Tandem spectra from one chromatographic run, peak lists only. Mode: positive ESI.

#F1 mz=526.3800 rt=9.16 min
Peak m/z = 104.1069 105.1101 184.0735 185.0771 186.0778 343.3119 507.3643 508.3670 526.3773
RA = 4033 1187 10000 3425 2273 236 309 1119 2446

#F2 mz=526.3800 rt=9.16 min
Peak m/z = 184.1020 185.0922 186.0997 506.7711 507.4311 508.3909 509.1801 526.3771
RA = 3042 926 379 579 10000 6943 223 298

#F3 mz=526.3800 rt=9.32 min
Peak m/z = 104.1068 105.1101 184.0734 185.0771 186.0778 508.3668 526.3771
RA = 4436 1398 10000 3613 2654 1425 2808

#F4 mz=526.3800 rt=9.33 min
Peak m/z = 184.0622 185.1055 186.0572 506.4333 507.4580 508.4126
RA = 1833 754 450 425 1571 10000

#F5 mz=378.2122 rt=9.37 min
Peak m/z = 99.0293 113.1211 115.1457 123.1430 141.1650 157.1130 248.0634 318.2938 360.2876 361.2547
RA = 4817 3883 4143 3142 3170 2362 4125 1941 10000 8957

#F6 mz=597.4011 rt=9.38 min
Peak m/z = 219.1278 524.2414 579.5274 580.3431
RA = 10000 506 1030 2035

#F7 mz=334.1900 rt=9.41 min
Peak m/z = 99.0672 109.1449 113.0876 115.1185 149.1010 157.0731 169.1457 171.0726 316.2648 317.2304
RA = 1585 1475 1690 2269 1435 1525 2681 2813 4796 10000

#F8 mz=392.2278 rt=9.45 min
Peak m/z = 97.0832 99.0685 113.0813 130.1488 157.0333 332.3268 357.1934 360.3492 374.3783 375.1954
RA = 2779 2723 2965 2897 2095 7104 3473 2446 9941 10000

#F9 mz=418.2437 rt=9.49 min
Peak m/z = 181.0811 275.0972 331.1690 359.1952 361.3373 363.0814 373.1830 383.3926 401.2832 402.2155
RA = 728 965 1163 1411 1228 1188 889 717 10000 2593

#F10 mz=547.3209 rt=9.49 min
Peak m/z = 104.1069 105.1103 123.0414 133.0860 146.9818 341.3030 487.2788 488.2833 528.4116 529.4267
RA = 6318 824 373 469 1377 468 7866 10000 461 596

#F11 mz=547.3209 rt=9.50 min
Peak m/z = 417.3769 459.3975 487.2634 488.3010 489.2928 503.2248 511.3031 528.4594 529.4462 530.2882
RA = 1904 1340 7861 3169 1116 1351 976 2169 10000 3502

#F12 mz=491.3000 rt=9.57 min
Peak m/z = 361.2140 403.3280 431.2405 433.3465 445.4612 455.2416 456.2725 473.3163 474.2288 482.7936
RA = 737 988 3195 1064 814 947 874 10000 3027 712

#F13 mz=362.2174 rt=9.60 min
Peak m/z = 97.1169 99.1182 101.0913 111.0872 113.1139 157.1404 327.2609 343.4232 344.2872 345.1645
RA = 1708 2017 1254 951 1121 1748 1570 899 3425 10000

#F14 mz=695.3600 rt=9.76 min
Peak m/z = 365.1423 451.2776 565.1675 607.4348 621.2869 635.2181 637.4250 659.5018 676.5068 677.4689
RA = 2276 2349 4445 2435 2139 6315 3825 4172 3076 10000

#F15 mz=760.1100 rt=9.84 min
Peak m/z = 419.9242 478.9344 509.1923 527.2615 639.2769 640.1732 641.1559 642.1779 700.1185 701.2055
RA = 1117 4082 816 649 553 10000 450 7368 1883 5192

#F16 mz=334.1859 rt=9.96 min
Peak m/z = 97.1155 99.1092 101.0659 109.1019 123.1385 169.0561 171.1811 299.1412 316.2656 317.1500
RA = 2490 2510 2936 2294 2084 3058 2883 3693 7482 10000

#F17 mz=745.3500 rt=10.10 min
Peak m/z = 313.2995 615.2341 685.0657 685.7386 687.3670 688.0140 701.5406 710.3658 727.5292 728.5889
RA = 442 1781 802 840 10000 406 483 411 6162 2517

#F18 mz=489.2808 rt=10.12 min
Peak m/z = 359.1328 401.2019 429.1713 431.2714 445.3711 453.2867 470.5549 471.3981 472.2617 480.8365
RA = 1249 1155 1879 1224 1268 1362 2149 10000 4417 4590

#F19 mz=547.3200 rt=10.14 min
Peak m/z = 417.1519 459.3395 487.1014 488.2623 489.2570 503.2780 511.5941 528.3999 529.4033 530.3347
RA = 2366 1172 2059 984 1148 902 1168 2236 10000 5042

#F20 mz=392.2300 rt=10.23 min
Peak m/z = 99.0690 113.1299 149.1374 157.1376 279.2520 280.1296 357.2458 373.4395 374.3041 375.3055
RA = 2422 3475 2266 1619 1579 2981 2409 1909 10000 7845

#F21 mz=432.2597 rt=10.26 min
Peak m/z = 303.2514 311.2617 320.9582 373.0253 375.2394 387.2707 397.4467 398.3467 415.3806 416.3956
RA = 730 746 900 707 903 895 1201 843 10000 5439

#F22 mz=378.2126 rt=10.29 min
Peak m/z = 97.1074 99.1273 101.0372 113.1537 115.0297 141.1498 157.1534 248.1638 360.2585 361.2265
RA = 3617 4236 2748 5157 2757 3685 4630 2606 7129 10000

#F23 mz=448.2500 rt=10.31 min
Peak m/z = 99.0720 157.1021 169.1888 294.3172 318.2570 371.3109 413.2214 429.4660 430.4050 431.2710
RA = 1819 1469 1974 10000 2448 1310 2022 1678 4233 7992

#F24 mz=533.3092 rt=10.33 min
Peak m/z = 403.2512 445.2277 473.2679 474.2304 475.2047 497.4757 498.3507 515.3481 516.3550 524.7811
RA = 1072 756 1600 851 1665 2302 664 10000 1891 1909

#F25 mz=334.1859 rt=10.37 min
Peak m/z = 97.0015 101.1338 113.0701 123.1399 157.0990 167.1320 169.1748 171.0800 316.3225 317.1773
RA = 3383 2673 2079 1673 2408 1918 2320 3032 6717 10000

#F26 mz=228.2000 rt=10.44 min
Peak m/z = 95.0937 97.1075 151.1987 175.1734 193.1741 210.2299 211.1639 228.1988
RA = 252 361 288 3738 8691 1697 10000 510

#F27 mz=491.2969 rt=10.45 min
Peak m/z = 123.1359 157.1342 362.2589 415.3479 432.3647 457.0437 473.4358 474.4247 475.2792 483.8306
RA = 869 796 1845 721 1744 1517 1226 10000 3489 754

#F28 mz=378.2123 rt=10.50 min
Peak m/z = 97.0654 111.0775 112.9892 114.1441 115.0646 123.1665 157.0722 248.1996 360.2593 361.1873
RA = 2482 2674 3095 3933 5403 2477 3592 2937 6451 10000

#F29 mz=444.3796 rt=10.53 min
Peak m/z = 311.3206 325.3513 356.1264 367.2578 381.2922 384.3435 399.3882 409.3104 426.2813 427.2356
RA = 1158 742 443 625 645 524 543 1562 3816 10000

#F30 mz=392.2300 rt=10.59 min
Peak m/z = 97.1285 99.0994 113.0504 148.9829 157.1177 280.2119 332.1111 357.2549 374.2925 375.1912
RA = 2382 1884 3457 2939 2090 1757 1872 2520 7851 10000

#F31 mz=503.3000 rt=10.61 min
Peak m/z = 373.2040 415.2641 443.2297 445.3614 459.3838 467.4269 468.3336 484.4083 485.3876 486.3474
RA = 912 959 1799 754 762 2927 1056 663 10000 3728

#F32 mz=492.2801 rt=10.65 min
Peak m/z = 113.0660 123.0939 157.1692 362.2000 432.4108 457.3098 473.4388 474.4261 475.2320 483.3516
RA = 1580 1173 1297 3897 2208 1767 2497 10000 7745 1218

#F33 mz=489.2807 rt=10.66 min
Peak m/z = 317.2132 377.1534 401.0999 429.3141 431.2865 445.3896 470.4856 471.3489 472.3386 480.7313
RA = 1125 996 1309 1444 1110 1011 2185 10000 4246 4771

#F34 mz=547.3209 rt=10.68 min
Peak m/z = 417.2375 459.3384 487.2924 489.3040 503.3638 511.4720 512.3605 528.6833 529.5090 530.3332
RA = 2547 1432 2462 1247 735 1403 870 3741 10000 4415

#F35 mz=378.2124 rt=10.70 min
Peak m/z = 101.0904 111.1239 113.0505 114.0767 115.0851 157.1256 248.1429 343.2901 360.3302 361.2412
RA = 2457 3328 4817 4186 5010 3633 3562 2522 10000 7286

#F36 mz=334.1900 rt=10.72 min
Peak m/z = 224.1319 226.2369 236.2646 238.1628 252.2160 264.2570 278.3262 299.2590 316.1946 317.3007
RA = 708 617 608 637 629 697 911 2157 993 10000

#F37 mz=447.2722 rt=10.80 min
Peak m/z = 99.0946 141.0786 157.0168 169.1517 290.1465 318.2025 413.2666 429.4942 430.4554 431.2615
RA = 2169 2635 2036 2801 1691 4555 2819 2648 6807 10000

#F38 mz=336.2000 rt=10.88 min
Peak m/z = 97.0650 109.1013 113.0605 123.0803 208.7766 222.1501 276.1944 283.9912 318.1718 318.2104
RA = 4652 3011 3407 3889 3149 4025 3477 3775 3556 10000

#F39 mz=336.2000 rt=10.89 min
Peak m/z = 123.0705 164.1643 222.2291 236.2488 276.2272 278.2031 300.3447 301.2705 318.2199 319.2500
RA = 797 842 863 573 1257 729 1143 1231 10000 3777

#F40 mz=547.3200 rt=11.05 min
Peak m/z = 417.3430 459.4063 487.3250 489.3372 503.4053 511.2997 512.3892 528.5817 529.4883 530.4235
RA = 2650 762 2678 1510 851 1641 901 2089 10000 4388

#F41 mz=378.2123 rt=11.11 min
Peak m/z = 97.0167 99.0314 101.0654 113.1300 115.0990 123.0784 156.9992 248.1213 360.2554 361.2011
RA = 4720 7872 3172 5157 4806 4160 4548 6654 7222 10000

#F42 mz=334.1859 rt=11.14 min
Peak m/z = 97.1169 101.1292 113.0367 123.1213 157.1299 169.1814 171.1593 299.2961 316.3375 317.2272
RA = 1544 1562 1611 1172 1313 1181 1141 1895 3785 10000

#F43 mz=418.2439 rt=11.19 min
Peak m/z = 95.0847 99.0439 109.1009 121.1006 123.0803 137.0961 335.8295 337.9378 359.8296 360.8390
RA = 227 257 300 262 337 349 269 234 387 10000

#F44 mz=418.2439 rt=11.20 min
Peak m/z = 195.0783 275.0627 313.3116 331.3069 359.1344 361.0714 363.1393 375.3079 401.3055 402.2615
RA = 1092 1186 1130 1559 1815 1755 2291 1026 10000 3578

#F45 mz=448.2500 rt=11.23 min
Peak m/z = 115.0971 141.1786 169.0524 289.1098 290.1573 318.1728 413.2451 429.4881 430.3639 431.2410
RA = 1627 1903 2285 1439 1281 2911 2097 1684 4246 10000

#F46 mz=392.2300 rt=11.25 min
Peak m/z = 113.0960 149.0251 150.0534 167.1005 279.0108 280.1487 332.3826 357.2705 374.3589 375.3245
RA = 5601 10000 3489 2600 5137 9014 2610 2900 6982 9253

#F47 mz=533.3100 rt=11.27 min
Peak m/z = 403.2588 445.3864 473.3473 475.3144 487.4756 497.4470 514.5516 515.4445 516.3250 524.7491
RA = 760 727 1609 963 989 2981 1333 10000 1338 2914

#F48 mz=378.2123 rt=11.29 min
Peak m/z = 97.0660 99.1140 113.0694 115.1431 123.1246 141.0854 157.1367 248.1580 360.2402 361.2633
RA = 3614 7407 3844 4612 2735 2778 3624 2828 10000 6762

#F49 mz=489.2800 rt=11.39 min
Peak m/z = 317.1713 377.0899 401.2394 429.2552 431.2922 453.3710 470.5710 471.3837 472.3208 480.7540
RA = 1456 2193 1527 1392 1923 1543 2394 10000 3469 3735

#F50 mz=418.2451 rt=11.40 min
Peak m/z = 95.0853 109.1011 120.0812 123.0802 123.1164 213.1108 360.8393 376.4562 377.4595 401.3278
RA = 409 323 327 341 377 333 10000 4358 2766 442

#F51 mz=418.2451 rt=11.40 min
Peak m/z = 195.1210 331.2817 361.2954 363.1552 377.4087 378.4117 383.2789 400.7113 401.3297 402.3073
RA = 1545 1373 1167 1632 1651 2447 1572 1556 10000 2881

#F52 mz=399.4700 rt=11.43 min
Peak m/z = 98.9841 101.0959 123.0416 143.0104 181.0835 183.0630 199.0731 267.1206 299.1625 381.3152
RA = 456 973 901 1431 518 508 10000 956 2822 517

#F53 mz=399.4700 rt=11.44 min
Peak m/z = 199.0574 255.2076 269.1377 299.1794 311.2663 339.1880 353.3401 381.2617
RA = 1514 285 207 10000 499 248 294 1000

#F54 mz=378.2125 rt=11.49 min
Peak m/z = 97.0793 99.1300 101.1096 113.1396 123.0526 141.1425 157.1106 248.2148 360.2115 361.1717
RA = 3000 5476 3697 2791 3754 2940 4600 2819 10000 8716

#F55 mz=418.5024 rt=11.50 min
Peak m/z = 95.0386 99.0918 157.1597 331.3871 341.2353 376.4647 382.4048 383.3200 400.4038 401.3113
RA = 586 822 883 792 1157 3945 609 1970 2788 10000

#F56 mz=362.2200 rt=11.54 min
Peak m/z = 97.1349 99.1069 111.0556 113.1255 157.0541 215.1675 302.3030 327.2704 344.2558 345.2211
RA = 1204 1357 640 1094 967 783 639 794 3404 10000

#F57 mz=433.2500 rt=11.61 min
Peak m/z = 313.3431 345.1932 373.2895 375.3092 387.3467 389.2835 397.3524 414.6812 415.3466 416.3006
RA = 1048 1218 1781 1335 1217 1097 1068 1427 10000 8600

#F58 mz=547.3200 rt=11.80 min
Peak m/z = 417.2779 459.2375 487.3324 489.3879 501.5189 511.3992 512.4012 528.6500 529.4999 530.3633
RA = 1650 1059 2176 1347 571 1236 945 1884 10000 3444

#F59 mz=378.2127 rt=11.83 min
Peak m/z = 97.1214 99.0923 101.0575 113.0648 115.1355 123.1385 157.1169 248.0978 360.3015 361.2095
RA = 2381 3824 2902 4509 3874 3844 5497 3982 10000 7800

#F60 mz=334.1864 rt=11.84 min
Peak m/z = 97.0986 99.1105 101.0334 113.0124 115.0726 149.1139 171.0396 215.1511 316.2194 317.2372
RA = 2953 2005 2778 2580 3105 2015 2294 1867 6723 10000

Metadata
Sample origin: Homo sapiens
Instrument: LTQ Velos ETD
This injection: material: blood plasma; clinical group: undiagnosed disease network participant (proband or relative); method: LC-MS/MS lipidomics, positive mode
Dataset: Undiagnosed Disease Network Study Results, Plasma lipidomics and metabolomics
